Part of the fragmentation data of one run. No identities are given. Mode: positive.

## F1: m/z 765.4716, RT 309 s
Mz <- c(111.0472, 133.0911, 134.0942, 137.0636, 155.0744, 177.1185, 180.1095, 287.1565, 331.1866, 349.1961, 393.2249, 437.2531, 481.2788, 525.3079, 569.3364, 762.4399, 762.9406, 763.4394)
intensity <- c(16, 100, 18, 21, 32, 49, 27, 21, 19, 26, 21, 21, 23, 17, 18, 65, 60, 38)

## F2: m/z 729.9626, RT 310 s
Mz <- c(111.0516, 133.0908, 173.0815, 177.1171, 180.1063, 206.0868, 243.1290, 261.1414, 305.1657, 331.1823, 349.1973, 393.2234, 437.2510, 463.2684, 481.2791, 525.3061, 569.3359, 613.3680)
intensity <- c(12, 100, 12, 42, 19, 15, 16, 17, 25, 17, 26, 26, 28, 12, 38, 28, 25, 15)

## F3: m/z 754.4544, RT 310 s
Mz <- c(111.0480, 133.0908, 134.0933, 155.0756, 177.1179, 199.1026, 243.1304, 261.1385, 287.1591, 305.1692, 331.1863, 349.1952, 393.2234, 437.2518, 481.2806, 525.3077, 569.3334, 613.3605)
intensity <- c(11, 100, 12, 23, 44, 16, 10, 12, 14, 16, 11, 20, 31, 31, 25, 26, 22, 13)

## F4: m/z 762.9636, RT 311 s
Mz <- c(133.0907, 134.0939, 137.0637, 155.0745, 177.1185, 180.1086, 221.1445, 261.1395, 305.1690, 331.1880, 349.1952, 393.2231, 437.2499, 481.2814, 525.3091, 526.3034, 569.3315, 570.3456)
intensity <- c(100, 18, 15, 28, 53, 23, 17, 18, 23, 19, 21, 27, 40, 47, 32, 15, 28, 15)

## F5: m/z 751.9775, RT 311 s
Mz <- c(133.0909, 137.0646, 155.0750, 177.1181, 199.1030, 243.1329, 261.1396, 283.1841, 287.1588, 305.1682, 331.1875, 349.1963, 393.2242, 437.2509, 481.2799, 525.3057, 569.3337, 613.3672)
intensity <- c(100, 15, 25, 67, 17, 19, 21, 16, 20, 18, 16, 30, 30, 32, 40, 29, 26, 15)

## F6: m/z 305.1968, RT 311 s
Mz <- c(94.0674, 108.0856, 120.0859, 121.0929, 126.0935, 128.0676, 138.0970, 166.0901, 168.1090, 175.1292, 180.1075, 181.1124, 184.0794, 191.0895, 214.1857, 230.1280, 245.1729, 305.1951)
intensity <- c(9, 14, 16, 18, 9, 8, 16, 10, 8, 8, 100, 22, 8, 8, 18, 8, 10, 8)

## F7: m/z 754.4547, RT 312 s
Mz <- c(133.0905, 134.0943, 137.0653, 155.0753, 177.1173, 180.1092, 261.1399, 305.1684, 343.1774, 349.1967, 393.2242, 437.2527, 468.2659, 481.2808, 482.2856, 525.3081, 569.3364, 613.3660)
intensity <- c(100, 18, 17, 19, 63, 44, 23, 37, 31, 48, 35, 61, 19, 71, 19, 75, 31, 33)

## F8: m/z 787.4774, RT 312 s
Mz <- c(111.0495, 133.0911, 155.0754, 175.1032, 177.1178, 180.1064, 195.1307, 287.1569, 305.1665, 349.1981, 375.2176, 393.2224, 437.2513, 525.3125, 569.3362, 784.4466, 784.9563, 785.4565)
intensity <- c(19, 100, 37, 20, 79, 38, 24, 22, 28, 34, 23, 20, 39, 27, 21, 86, 79, 46)

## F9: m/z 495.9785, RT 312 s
Mz <- c(111.0481, 113.0639, 128.0779, 133.0910, 137.0641, 151.1016, 155.0754, 156.0844, 168.1098, 177.1182, 180.1085, 184.0801, 206.0933, 332.1895, 375.2065, 474.3783, 475.3798, 476.3838)
intensity <- c(43, 18, 21, 54, 18, 16, 17, 15, 17, 17, 100, 79, 16, 16, 17, 19, 73, 28)

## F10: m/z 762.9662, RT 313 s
Mz <- c(111.0483, 113.0673, 131.0761, 133.0908, 137.0648, 155.0766, 175.1038, 177.1185, 180.1084, 199.1024, 221.1451, 239.1563, 243.1320, 287.1584, 375.2132, 393.2228, 525.3069, 569.3403)
intensity <- c(15, 15, 22, 100, 14, 25, 17, 49, 13, 19, 15, 14, 12, 13, 11, 13, 15, 15)

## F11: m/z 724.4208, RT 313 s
Mz <- c(133.0911, 166.0920, 180.1076, 303.1825, 307.1409, 309.1577, 345.1961, 472.2243, 473.2300, 474.2429, 475.2459, 599.3318, 600.3351, 601.3361, 721.4124, 721.9288, 722.4059, 724.4207)
intensity <- c(4, 3, 4, 3, 5, 3, 2, 3, 5, 37, 11, 74, 23, 8, 3, 3, 4, 100)

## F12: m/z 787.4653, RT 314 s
Mz <- c(133.0910, 155.0760, 159.0720, 177.1196, 180.1072, 287.1592, 331.1862, 349.1958, 393.2257, 437.2519, 481.2792, 525.3152, 569.3380, 613.3645, 784.4512, 784.9543, 785.4574, 787.4623)
intensity <- c(18, 5, 3, 10, 5, 3, 3, 6, 4, 7, 9, 7, 6, 3, 14, 11, 9, 100)

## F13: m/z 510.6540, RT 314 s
Mz <- c(99.0461, 111.0499, 113.0640, 133.0914, 137.0666, 155.0762, 166.0936, 177.1182, 180.1092, 181.1103, 187.1121, 195.1330, 202.0690, 203.0741, 204.0683, 239.1591, 245.1748, 287.1568)
intensity <- c(14, 19, 16, 100, 27, 38, 17, 60, 64, 22, 14, 19, 14, 15, 15, 24, 14, 16)

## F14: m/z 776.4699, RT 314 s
Mz <- c(111.0478, 133.0910, 155.0747, 166.0977, 177.1192, 180.1098, 261.1419, 305.1664, 327.2115, 349.1988, 375.2191, 393.2240, 437.2540, 459.2998, 481.2825, 525.3091, 569.3396, 613.3649)
intensity <- c(15, 100, 46, 12, 49, 32, 22, 32, 12, 28, 15, 27, 38, 13, 37, 36, 39, 27)

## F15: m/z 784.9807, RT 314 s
Mz <- c(133.0911, 155.0757, 166.0947, 177.1188, 180.1103, 199.1066, 221.1495, 305.1691, 331.1855, 344.1858, 349.1954, 393.2260, 420.2462, 437.2545, 481.2808, 525.3109, 569.3333, 613.3622)
intensity <- c(100, 16, 11, 39, 17, 12, 16, 20, 14, 11, 18, 12, 16, 21, 21, 22, 22, 14)

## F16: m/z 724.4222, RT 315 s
Mz <- c(133.0908, 155.0760, 178.0934, 180.1095, 181.1131, 303.1859, 305.1996, 307.1434, 420.2537, 474.2440, 475.2467, 599.3345, 600.3365, 601.3355, 721.4253, 721.9202, 722.4188, 724.4226)
intensity <- c(5, 3, 3, 8, 3, 3, 3, 6, 4, 30, 8, 76, 32, 7, 9, 5, 4, 100)

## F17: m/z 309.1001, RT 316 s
Mz <- c(180.0895, 204.0756, 205.0833, 206.0924, 207.0983, 232.0668, 234.0874, 235.0944, 263.0919, 264.0940, 265.0976, 281.1032, 291.0881, 295.1205, 309.1001)
intensity <- c(6, 3, 10, 27, 11, 4, 6, 9, 100, 19, 3, 12, 3, 5, 6)

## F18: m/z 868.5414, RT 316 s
Mz <- c(111.0476, 123.0488, 133.0919, 155.0763, 173.0878, 180.1074, 259.1467, 293.1982, 303.1865, 320.1538, 331.1018, 347.1720, 397.2307, 420.2466, 472.2643, 473.2656, 518.2167, 868.5438)
intensity <- c(3, 3, 4, 5, 3, 13, 3, 4, 7, 4, 5, 9, 4, 6, 4, 3, 3, 100)

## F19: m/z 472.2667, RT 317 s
Mz <- c(124.0811, 168.0732, 180.1102, 181.1131, 303.1840, 304.1869, 347.1759, 348.1794)
intensity <- c(4, 7, 100, 11, 17, 3, 18, 4)

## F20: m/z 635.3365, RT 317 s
Mz <- c(133.0911, 180.1109, 343.1458, 344.1490, 344.1876, 345.1943, 450.2262, 509.2509, 510.2458, 511.2506, 512.2568, 635.3356)
intensity <- c(6, 8, 30, 6, 13, 4, 3, 3, 100, 39, 7, 27)

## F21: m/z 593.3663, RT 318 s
Mz <- c(285.1742, 343.1845, 344.1929, 345.1958, 346.1989, 468.2736, 469.2806, 470.2881, 471.2911, 593.3669)
intensity <- c(4, 79, 100, 36, 5, 27, 22, 22, 4, 39)

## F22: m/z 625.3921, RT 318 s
Mz <- c(180.1096, 301.1690, 329.1648, 343.1822, 344.1907, 345.1944, 466.2567, 467.2627, 468.2740, 469.2773, 470.2796, 593.3644, 594.3668, 595.3692)
intensity <- c(3, 15, 8, 16, 43, 9, 7, 4, 100, 33, 6, 62, 29, 6)

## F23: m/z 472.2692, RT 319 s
Mz <- c(108.0869, 124.0815, 126.0979, 139.0460, 150.0985, 168.0758, 168.1093, 169.1137, 180.1104, 181.1146, 275.1888, 293.2001, 303.1843, 345.1972, 346.2010, 347.1786, 348.1813, 470.2885)
intensity <- c(11, 5, 5, 15, 8, 7, 73, 8, 100, 14, 7, 10, 18, 22, 7, 18, 5, 10)

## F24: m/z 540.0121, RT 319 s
Mz <- c(91.0515, 111.0493, 133.0921, 134.0975, 137.0668, 163.0848, 177.1212, 180.1113, 187.0706, 206.1214, 239.1524, 243.1344, 248.0878, 264.1265, 327.2195, 343.1819, 344.1890, 345.1926)
intensity <- c(19, 28, 100, 24, 29, 18, 41, 40, 24, 23, 18, 27, 18, 20, 21, 24, 22, 23)

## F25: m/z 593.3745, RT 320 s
Mz <- c(126.0988, 166.0959, 180.1121, 285.1766, 303.1879, 343.1870, 344.1959, 345.2032, 346.2046, 468.2773, 469.2846, 470.2981, 471.0078, 471.2979, 472.2995, 593.3713)
intensity <- c(8, 14, 8, 6, 6, 74, 87, 82, 30, 23, 26, 100, 3, 67, 4, 35)

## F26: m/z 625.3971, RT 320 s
Mz <- c(180.1127, 289.1729, 301.1728, 329.1693, 343.1857, 344.1931, 345.1960, 466.2591, 467.2665, 468.2782, 469.2797, 470.2850, 593.3690, 594.3727, 595.3743)
intensity <- c(8, 4, 15, 9, 16, 45, 9, 8, 4, 100, 33, 7, 65, 28, 6)

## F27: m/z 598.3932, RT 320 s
Mz <- c(126.0989, 166.0960, 180.1122, 285.1765, 303.1879, 344.1924, 345.2039, 346.2059, 347.2070, 470.2975, 471.2995, 472.2995, 595.3878, 596.3911, 598.3929)
intensity <- c(7, 17, 8, 4, 5, 7, 82, 57, 9, 100, 95, 24, 73, 73, 4)

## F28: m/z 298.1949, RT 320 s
Mz <- c(124.0827, 126.0983, 152.0791, 166.0951, 178.0957, 180.1116, 198.1269, 211.1342, 212.1419, 213.1493, 225.1519, 226.1582, 269.1445, 270.1521, 271.1591, 272.1668, 285.1763, 286.1799)
intensity <- c(22, 37, 27, 75, 26, 33, 14, 41, 44, 33, 36, 16, 14, 15, 25, 30, 100, 22)

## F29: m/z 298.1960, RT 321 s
Mz <- c(124.0831, 126.0991, 152.0805, 160.0858, 166.0960, 178.0973, 180.1124, 198.1269, 211.1353, 212.1426, 213.1501, 225.1513, 226.1588, 270.1512, 271.1604, 272.1674, 285.1767, 286.1814)
intensity <- c(21, 39, 30, 21, 100, 34, 33, 24, 42, 31, 39, 36, 20, 17, 31, 44, 99, 24)

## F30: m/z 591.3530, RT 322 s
Mz <- c(126.0994, 166.0962, 180.1125, 303.1887, 343.1862, 344.1943, 345.2042, 468.2780, 469.2842, 470.2984, 471.2981)
intensity <- c(4, 10, 6, 4, 11, 26, 76, 4, 4, 100, 3)

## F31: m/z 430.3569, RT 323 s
Mz <- c(110.0645, 120.0900, 123.0862, 128.0775, 133.1087, 140.1147, 147.1249, 161.1407, 180.1134, 199.1244, 199.1616, 206.1300, 245.1652, 255.2254, 260.1435, 273.2363, 323.1110, 430.3567)
intensity <- c(5, 5, 5, 19, 5, 6, 5, 8, 6, 5, 7, 6, 5, 6, 5, 8, 7, 100)

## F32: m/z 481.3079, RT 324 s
Mz <- c(145.1097, 161.1408, 173.1424, 187.1585, 213.1392, 233.1665, 241.1727, 243.1514, 303.1756, 309.2018, 315.2502, 323.2188, 327.2145, 339.2511, 357.2624, 369.2277, 375.2754, 385.2603)
intensity <- c(50, 42, 51, 68, 37, 47, 42, 59, 53, 77, 100, 42, 39, 42, 37, 41, 61, 43)

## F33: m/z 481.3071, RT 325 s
Mz <- c(145.1079, 159.1259, 161.1406, 171.1261, 173.1420, 187.1583, 233.1658, 243.1514, 245.1660, 297.2380, 309.2016, 315.2486, 323.2191, 327.2138, 339.2502, 369.2260, 375.2721, 385.2583)
intensity <- c(51, 45, 61, 59, 55, 50, 53, 73, 44, 53, 65, 100, 44, 52, 44, 50, 50, 47)

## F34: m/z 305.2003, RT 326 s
Mz <- c(52.9763, 108.0883, 120.0868, 121.0952, 122.1012, 138.0965, 158.1056, 159.1059, 162.1042, 166.0955, 180.1096, 181.1124, 186.1033, 200.1122, 203.1238, 245.1413, 287.1512, 303.0626)
intensity <- c(11, 16, 25, 12, 14, 11, 15, 12, 13, 19, 100, 13, 12, 10, 13, 13, 14, 23)

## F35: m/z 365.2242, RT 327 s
Mz <- c(124.0792, 134.1040, 138.0976, 157.0690, 157.1064, 162.0992, 166.0940, 168.1068, 180.1102, 181.1142, 187.1198, 194.1277, 203.0831, 233.1699, 240.1367, 241.1347, 305.1986, 347.1731)
intensity <- c(13, 19, 16, 14, 14, 50, 17, 22, 100, 25, 16, 15, 14, 14, 85, 14, 25, 18)

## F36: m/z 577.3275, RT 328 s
Mz <- c(140.0755, 148.0816, 155.0777, 164.0767, 166.0931, 180.1096, 181.1158, 260.1342, 287.1501, 288.1539, 311.1518, 312.1608, 313.1688, 314.1706, 452.2365, 453.2404, 456.3050, 575.3470)
intensity <- c(33, 22, 11, 32, 20, 52, 12, 13, 25, 13, 50, 22, 100, 27, 54, 31, 11, 15)

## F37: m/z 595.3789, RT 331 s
Mz <- c(166.0933, 180.1098, 343.1800, 344.1883, 345.1977, 346.2000, 470.2884, 471.2897, 472.2925, 593.3585, 595.3776)
intensity <- c(7, 4, 5, 13, 63, 15, 100, 29, 4, 3, 54)

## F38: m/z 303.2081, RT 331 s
Mz <- c(105.0750, 117.0754, 129.0764, 131.0920, 133.1050, 143.0910, 145.1096, 157.1083, 159.1232, 160.1271, 180.1087, 183.1249, 197.1402, 199.1572, 229.2022, 239.1873, 257.1985, 285.1920)
intensity <- c(32, 47, 21, 29, 20, 72, 28, 24, 35, 20, 100, 20, 47, 48, 25, 30, 31, 28)

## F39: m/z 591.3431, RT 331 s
Mz <- c(166.0932, 180.1091, 299.1523, 343.1801, 344.1878, 345.1962, 466.2526, 468.2680, 469.2766, 470.2861)
intensity <- c(6, 3, 3, 16, 31, 66, 6, 7, 6, 100)

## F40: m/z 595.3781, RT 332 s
Mz <- c(166.0935, 180.1093, 343.1797, 344.1881, 345.1972, 346.1995, 470.2877, 471.2895, 472.2916, 593.3590, 595.3773)
intensity <- c(6, 4, 5, 13, 62, 15, 100, 26, 4, 3, 57)

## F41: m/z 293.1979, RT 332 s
Mz <- c(105.0732, 108.0850, 124.0790, 138.0980, 150.0977, 152.0746, 156.0956, 158.1247, 164.0802, 166.0919, 168.1087, 169.1117, 181.0935, 185.1069, 225.0333, 246.2417, 274.2231, 275.2343)
intensity <- c(17, 80, 20, 13, 52, 13, 11, 12, 15, 14, 100, 24, 12, 11, 11, 18, 17, 18)

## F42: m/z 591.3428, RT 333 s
Mz <- c(166.0932, 180.1090, 343.1799, 344.1878, 345.1956, 468.2691, 469.2750, 470.2859)
intensity <- c(5, 3, 19, 38, 67, 6, 6, 100)

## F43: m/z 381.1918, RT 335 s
Mz <- c(126.1012, 130.0672, 147.1218, 155.0740, 159.0805, 166.0982, 176.1138, 180.1089, 194.1267, 195.1262, 208.0471, 215.1085, 236.1328, 254.1485, 259.1373, 300.1490, 343.2046, 379.2686)
intensity <- c(30, 34, 28, 25, 27, 26, 54, 41, 100, 29, 26, 35, 43, 67, 25, 42, 25, 27)

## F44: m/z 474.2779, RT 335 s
Mz <- c(108.0872, 120.0863, 126.0966, 138.0969, 139.0448, 160.0901, 166.0919, 168.0705, 168.1083, 180.1087, 181.1116, 235.1237, 275.1868, 285.1338, 303.1809, 304.1801, 305.1956, 347.1775)
intensity <- c(7, 6, 6, 4, 3, 3, 4, 6, 10, 100, 19, 4, 4, 4, 7, 4, 6, 10)

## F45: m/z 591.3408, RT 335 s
Mz <- c(166.0931, 180.1082, 299.1877, 300.1912, 343.1783, 344.1865, 345.1945, 422.2600, 423.2654, 466.2511, 467.2578, 468.2665, 469.2744, 470.2842, 591.3409)
intensity <- c(3, 3, 100, 23, 21, 41, 47, 4, 6, 4, 4, 9, 7, 62, 10)

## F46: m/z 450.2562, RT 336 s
Mz <- c(128.0758, 250.1184, 251.1253, 255.2179, 265.1440, 273.2295, 310.1418, 325.1678, 326.1703, 327.1460, 430.3481, 431.3509, 432.3542, 450.2560)
intensity <- c(9, 4, 4, 3, 3, 3, 6, 100, 24, 7, 44, 18, 4, 8)

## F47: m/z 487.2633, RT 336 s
Mz <- c(108.0856, 120.0854, 125.0639, 134.0639, 150.0613, 150.0953, 153.0602, 168.1084, 169.1123, 173.1400, 178.0553, 180.1088, 195.0725, 275.1880, 276.1869, 293.1958, 301.1669, 302.1504)
intensity <- c(11, 10, 6, 6, 6, 9, 60, 100, 15, 7, 6, 21, 29, 8, 6, 30, 6, 6)

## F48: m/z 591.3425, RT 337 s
Mz <- c(166.0927, 180.1085, 255.1958, 299.1879, 300.1917, 343.1793, 344.1873, 345.1952, 468.2682, 469.2755, 470.2854, 591.3423)
intensity <- c(6, 4, 4, 33, 8, 27, 54, 69, 9, 10, 100, 5)

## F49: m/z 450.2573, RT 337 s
Mz <- c(110.0763, 128.0761, 156.0826, 161.1384, 180.1102, 250.1174, 255.2222, 273.2330, 310.1456, 325.1677, 326.1695, 327.1461, 406.3199, 429.3375, 430.3484, 431.3523, 432.3576, 450.2565)
intensity <- c(13, 20, 8, 8, 8, 5, 7, 5, 9, 100, 32, 17, 10, 23, 75, 29, 8, 7)

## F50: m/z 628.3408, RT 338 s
Mz <- c(180.1098, 281.2365, 299.2488, 301.1681, 303.1828, 343.1823, 344.1868, 397.2183, 468.2659, 469.2748, 488.3553, 489.3622, 502.2766, 548.3801, 549.3795, 568.3185, 593.3599, 594.3633)
intensity <- c(85, 33, 26, 28, 29, 28, 45, 39, 100, 60, 85, 19, 24, 29, 21, 22, 44, 56)

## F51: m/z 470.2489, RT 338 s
Mz <- c(180.1087, 345.1590, 346.1613, 347.1634)
intensity <- c(12, 100, 27, 5)

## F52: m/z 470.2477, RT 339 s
Mz <- c(180.1087, 317.1601, 345.1589, 346.1621, 468.3326)
intensity <- c(12, 4, 100, 23, 3)

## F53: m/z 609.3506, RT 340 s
Mz <- c(124.0801, 168.1054, 180.1083, 181.1110, 299.1529, 301.1644, 302.1688, 303.1816, 304.1829, 315.1479, 316.1476, 317.1615, 318.1638, 345.1533, 347.1759, 482.2493, 484.2683, 593.3578)
intensity <- c(5, 4, 100, 12, 5, 5, 5, 62, 16, 13, 5, 57, 12, 3, 4, 4, 4, 4)

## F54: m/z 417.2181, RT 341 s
Mz <- c(107.0544, 110.0764, 126.0979, 162.0980, 162.1424, 166.0928, 168.1074, 180.1075, 181.1099, 215.1386, 232.1044, 235.1350, 275.1239, 292.1263, 293.1349, 294.1458, 295.1541, 346.1321)
intensity <- c(10, 12, 13, 9, 10, 22, 15, 40, 11, 12, 23, 10, 10, 38, 12, 23, 100, 9)

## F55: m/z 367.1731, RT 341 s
Mz <- c(93.0784, 105.0776, 130.0709, 147.0904, 158.1003, 166.0894, 180.1078, 190.0906, 191.1131, 205.1808, 209.1088, 240.1281, 247.1101, 296.0950, 297.0981, 305.1878, 320.1909, 365.2124)
intensity <- c(17, 17, 25, 19, 17, 27, 100, 17, 22, 17, 19, 22, 18, 19, 17, 17, 17, 27)

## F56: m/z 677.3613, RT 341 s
Mz <- c(126.0967, 168.1077, 180.1079, 194.0878, 211.1540, 261.1665, 262.1157, 289.1662, 303.1813, 311.0979, 324.1178, 343.1796, 385.1584, 416.2294, 498.2464, 500.2496, 518.2675, 643.3593)
intensity <- c(21, 26, 100, 20, 26, 21, 24, 25, 22, 18, 38, 30, 25, 20, 19, 21, 24, 19)

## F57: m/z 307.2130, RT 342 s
Mz <- c(108.0851, 122.1012, 123.1054, 126.0956, 136.1174, 138.0963, 164.1133, 180.1073, 182.1247, 183.1270, 247.1896, 248.1926)
intensity <- c(4, 59, 6, 4, 4, 3, 17, 9, 100, 11, 22, 4)

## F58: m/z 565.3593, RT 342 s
Mz <- c(126.0959, 133.0913, 168.1081, 180.1096, 255.1600, 287.1887, 315.1829, 316.1859, 412.2740, 422.2595, 423.2656, 424.2677, 440.2706, 441.2793, 442.2838, 547.3434, 548.3467, 563.3670)
intensity <- c(18, 12, 11, 27, 12, 13, 100, 41, 25, 70, 47, 12, 23, 44, 16, 16, 13, 13)

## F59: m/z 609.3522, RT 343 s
Mz <- c(122.1018, 164.1134, 166.0921, 180.1082, 181.1101, 182.1243, 247.1906, 287.1472, 289.1967, 301.1648, 303.1810, 304.1824, 305.1949, 307.2132, 315.1444, 317.1616, 318.1617, 482.2445)
intensity <- c(9, 8, 5, 69, 7, 100, 27, 6, 5, 18, 23, 5, 5, 88, 8, 31, 7, 7)

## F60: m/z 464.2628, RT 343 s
Mz <- c(119.0913, 131.0889, 138.0976, 161.1393, 162.0958, 166.0902, 170.0851, 180.1079, 208.1093, 253.2056, 255.2220, 273.2294, 296.1767, 303.1818, 428.3304, 444.3249, 462.2275, 464.2630)
intensity <- c(21, 35, 25, 23, 23, 47, 26, 56, 24, 30, 24, 35, 100, 26, 26, 54, 22, 64)

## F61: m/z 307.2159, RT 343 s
Mz <- c(108.0852, 122.1023, 123.1053, 126.0964, 136.1176, 164.1137, 182.1254, 183.1280, 247.1904)
intensity <- c(4, 70, 7, 5, 4, 13, 100, 9, 14)

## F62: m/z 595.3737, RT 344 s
Mz <- c(285.1710, 299.1875, 300.1954, 301.1983, 344.1867, 345.1951, 346.1978, 424.2759, 425.2845, 426.2875, 468.2687, 469.2722, 470.2848, 471.2870, 593.3574, 595.3730)
intensity <- c(6, 40, 100, 22, 4, 24, 5, 3, 21, 7, 10, 4, 33, 11, 25, 24)

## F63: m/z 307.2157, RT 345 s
Mz <- c(107.0770, 108.0853, 109.0929, 122.1020, 123.1051, 126.0963, 136.1178, 164.1129, 182.1249, 183.1278, 247.1897)
intensity <- c(3, 5, 3, 93, 7, 6, 5, 16, 100, 11, 15)

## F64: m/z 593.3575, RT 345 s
Mz <- c(126.0968, 166.0927, 180.1082, 285.1701, 299.1870, 300.1943, 301.1984, 343.1804, 344.1859, 345.1947, 346.1968, 425.2836, 426.2872, 468.2682, 469.2727, 470.2843, 471.2862, 593.3564)
intensity <- c(4, 6, 5, 7, 51, 100, 16, 6, 11, 60, 10, 24, 7, 14, 7, 89, 21, 27)

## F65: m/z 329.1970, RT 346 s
Mz <- c(105.0973, 107.0530, 108.0575, 136.0454, 138.0993, 143.0923, 145.1084, 148.0780, 149.0998, 179.0922, 180.1080, 185.1736, 199.7816, 213.1109, 213.1382, 243.1152, 259.2078, 329.1960)
intensity <- c(11, 16, 18, 34, 9, 13, 13, 14, 15, 10, 14, 9, 9, 13, 11, 15, 9, 100)

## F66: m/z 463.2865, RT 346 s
Mz <- c(119.0903, 133.0709, 133.1057, 149.0970, 161.0646, 166.0932, 168.1083, 177.0938, 180.1084, 181.1136, 188.1402, 251.1533, 255.2181, 293.2023, 296.1739, 297.1313, 303.1707, 444.3283)
intensity <- c(32, 73, 47, 32, 33, 55, 38, 36, 100, 37, 33, 32, 45, 32, 46, 34, 36, 34)

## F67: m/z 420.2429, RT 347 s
Mz <- c(120.0843, 126.0976, 130.0717, 137.0661, 145.1062, 157.0998, 168.1075, 180.1073, 204.1144, 229.1340, 235.1316, 274.1150, 295.1543, 296.1569, 314.1343, 328.2408, 418.3090, 420.2425)
intensity <- c(6, 17, 6, 5, 5, 5, 7, 15, 5, 5, 9, 5, 100, 27, 5, 5, 5, 7)

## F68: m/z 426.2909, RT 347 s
Mz <- c(108.0907, 145.1097, 160.0835, 180.1090, 181.1108, 194.1254, 230.1684, 256.1168, 271.1194, 272.1650, 286.1410, 287.1316, 300.1985, 301.2010, 302.1992, 410.3089, 424.2472, 426.2971)
intensity <- c(9, 12, 9, 23, 12, 10, 11, 9, 9, 16, 9, 14, 12, 100, 25, 10, 15, 38)

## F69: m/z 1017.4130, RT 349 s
Mz <- c(111.0478, 126.0585, 138.0588, 143.0753, 155.0763, 168.0705, 171.0709, 180.1086, 183.0721, 186.0832, 201.0820, 204.0933, 243.0928, 293.1970, 303.1183, 420.2395, 472.2521, 507.2140)
intensity <- c(18, 23, 94, 20, 71, 69, 18, 44, 22, 25, 64, 86, 100, 26, 24, 18, 19, 19)

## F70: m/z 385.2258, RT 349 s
Mz <- c(126.0965, 131.0941, 158.1013, 173.1011, 180.1060, 186.1003, 191.1117, 200.1161, 213.1692, 218.1241, 225.1353, 232.1405, 242.1307, 260.1373, 261.1407, 279.1536, 303.1829, 370.1946)
intensity <- c(7, 3, 18, 4, 15, 6, 5, 9, 4, 3, 3, 4, 3, 100, 20, 3, 6, 3)

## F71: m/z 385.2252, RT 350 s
Mz <- c(148.1105, 149.1064, 158.1055, 160.1248, 161.1005, 172.1213, 180.1110, 189.1299, 199.1579, 200.1103, 201.1231, 213.1684, 217.0848, 260.1373, 261.1403, 327.2419, 351.2411, 370.1813)
intensity <- c(7, 9, 15, 8, 11, 7, 12, 9, 9, 14, 9, 11, 7, 100, 28, 7, 10, 6)

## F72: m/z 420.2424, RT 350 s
Mz <- c(112.0816, 126.0954, 130.0679, 161.0993, 166.0917, 168.1093, 180.1077, 235.1324, 236.1396, 293.1318, 295.1541, 296.1550, 297.1575, 325.2183, 344.1897, 402.2833, 418.2377, 420.2401)
intensity <- c(4, 17, 4, 4, 4, 5, 17, 8, 5, 3, 100, 27, 4, 4, 4, 3, 7, 8)

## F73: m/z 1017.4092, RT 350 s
Mz <- c(111.0483, 138.0592, 141.0606, 155.0772, 168.0711, 180.1067, 183.0724, 186.0849, 197.1401, 201.0816, 204.0929, 243.0336, 243.0942, 244.0987, 293.1936, 303.1185, 366.1551, 506.2058)
intensity <- c(25, 100, 20, 55, 81, 62, 28, 41, 22, 48, 79, 21, 81, 26, 36, 32, 33, 34)

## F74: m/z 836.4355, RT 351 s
Mz <- c(155.0758, 173.0846, 180.1074, 181.1078, 250.1881, 293.1927, 295.1594, 353.1403, 375.1609, 415.2305, 420.2418, 439.1968, 474.1936, 534.2952, 595.3622, 711.3425, 818.4433, 836.4346)
intensity <- c(41, 11, 55, 13, 10, 16, 10, 10, 9, 10, 11, 13, 10, 22, 23, 16, 10, 100)

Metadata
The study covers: Homo sapiens, Rattus norvegicus
Instrument: maXis
Preparation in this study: Stool extracts, C18 reversed-phase UHPLC, Bruker maXis Impact QTOF, positive polarity LC-MS/MS.
Material: stool
Method: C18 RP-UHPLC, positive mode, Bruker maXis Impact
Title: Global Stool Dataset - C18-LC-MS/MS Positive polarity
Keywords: Stool
